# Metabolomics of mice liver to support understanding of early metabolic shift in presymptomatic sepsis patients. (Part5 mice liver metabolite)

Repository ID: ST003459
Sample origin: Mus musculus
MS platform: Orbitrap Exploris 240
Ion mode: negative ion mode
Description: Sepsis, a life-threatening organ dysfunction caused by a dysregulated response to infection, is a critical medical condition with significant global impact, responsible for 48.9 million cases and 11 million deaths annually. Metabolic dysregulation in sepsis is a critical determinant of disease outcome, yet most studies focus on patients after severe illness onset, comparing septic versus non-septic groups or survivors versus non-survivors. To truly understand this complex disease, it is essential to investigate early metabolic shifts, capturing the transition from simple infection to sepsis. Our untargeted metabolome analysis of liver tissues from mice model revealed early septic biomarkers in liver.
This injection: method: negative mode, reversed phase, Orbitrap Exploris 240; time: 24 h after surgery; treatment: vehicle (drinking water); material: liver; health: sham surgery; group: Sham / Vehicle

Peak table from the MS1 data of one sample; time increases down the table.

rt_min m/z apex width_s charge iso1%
5.52 684.139 4.3e4 3 - -
5.52 290.057 4.3e4 3 - -
5.52 429.977 4.2e4 3 - -
5.52 465.983 4.1e4 3 - -
5.52 191.020 3.8e4 7 - -
5.52 659.094 3.5e4 3 - -
5.52 334.097 3.5e4 3 - -
5.52 508.009 3.3e4 3 - -
5.52 609.913 3.3e4 3 - -
5.54 304.079 1.7e5 3 - -
5.54 386.005 1.7e5 3 - -
5.54 375.977 1.3e5 3 - -
5.54 316.038 1.1e5 4 - -
5.54 113.989 7.6e4 6 - -
5.54 399.083 4.1e4 3 - -
5.54 377.974 4.1e4 3 - -
5.54 453.954 3.8e4 5 - -
5.54 180.034 3.4e4 7 - -
5.55 320.173 8.6e4 3 - -
5.55 365.948 5.5e4 3 - -
5.56 550.111 1.7e5 3 - -
5.56 504.105 1.0e5 3 1 46
5.57 318.010 1.6e5 3 - -
5.57 367.960 1.6e5 3 - -
5.57 377.989 1.3e5 3 - -
5.57 426.089 1.1e5 3 - -
5.57 349.868 9.4e4 14 - -
5.57 326.992 8.7e4 3 - -
5.57 117.056 8.3e4 4 - -
5.57 392.128 8.1e4 3 - -
5.57 297.939 7.6e4 3 - -
5.57 351.005 7.6e4 2 - -
5.57 301.933 6.2e4 3 - -
5.57 434.122 4.7e4 3 - -
5.57 246.994 4.3e4 3 - -
5.57 293.939 4.3e4 3 - -
5.57 297.978 4.1e4 3 - -
5.57 325.984 4.1e4 3 - -
5.57 103.920 3.6e4 12 - -
5.57 326.047 3.5e4 5 - -
